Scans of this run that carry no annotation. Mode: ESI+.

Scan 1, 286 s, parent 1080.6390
MAJOR (> 50 %): 180.1022
MODERATE (15–50 %): 359.1972, 484.2810
MINOR (≤ 15 %): 86.0973, 120.0814, 192.1022, 210.1111, 299.1740, 303.1708, 305.1866, 317.1865, 371.1972, 496.2800, 631.5569

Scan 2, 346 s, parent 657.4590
MAJOR (> 50 %): 185.0109, 189.0058, 203.0215, 215.0578, 271.0840, 299.1153, 339.1837
MODERATE (15–50 %): 170.9952, 174.9901, 199.0266, 213.0422, 289.0945, 337.1697, 357.1939

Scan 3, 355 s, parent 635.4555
MAJOR (> 50 %): 337.2050, 355.2157
MINOR (≤ 15 %): 373.2263, 378.2316, 635.4570

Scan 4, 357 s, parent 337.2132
MAJOR (> 50 %): 81.0706, 95.0860, 213.1657, 263.1790, 309.2571, 319.2411, 335.1682
MODERATE (15–50 %): 93.0703, 104.1035, 109.1015, 133.1015, 145.1018, 225.1636, 243.1752

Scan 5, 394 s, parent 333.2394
MAJOR (> 50 %): 81.0704, 95.0860, 331.1357
MODERATE (15–50 %): 64.9293, 67.0549, 75.0505, 141.8196, 308.3715

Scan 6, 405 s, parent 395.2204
MAJOR (> 50 %): 174.9901, 189.0059, 331.1780
MODERATE (15–50 %): 116.9723, 116.9847, 145.0161, 158.9952, 173.0110, 177.0058, 185.0111, 191.0215, 203.0212, 313.1670, 349.1884

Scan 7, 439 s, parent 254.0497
MAJOR (> 50 %): 195.0124
MODERATE (15–50 %): 152.0070, 212.9541
MINOR (≤ 15 %): 94.1079

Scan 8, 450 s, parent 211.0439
MAJOR (> 50 %): 152.0069
MODERATE (15–50 %): 168.0768, 169.0807
MINOR (≤ 15 %): 59.0790, 79.9382, 119.9577, 150.0666, 151.0117, 151.0699, 194.0186

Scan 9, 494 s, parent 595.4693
MAJOR (> 50 %): 595.4641
MODERATE (15–50 %): 316.2370
MINOR (≤ 15 %): 302.2210, 490.5206

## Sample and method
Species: Homo sapiens
Acquired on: Q Exactive
Study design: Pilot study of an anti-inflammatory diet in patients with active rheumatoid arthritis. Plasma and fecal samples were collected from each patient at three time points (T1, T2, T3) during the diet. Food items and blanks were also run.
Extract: methanol-water (1:1)
Treatment: anti-inflammatory diet
Time: visit T1
Material: feces
Clinical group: rheumatoid arthritis
Method: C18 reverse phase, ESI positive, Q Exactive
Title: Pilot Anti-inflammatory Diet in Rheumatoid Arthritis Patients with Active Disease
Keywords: rheumatoid arthritis, diet
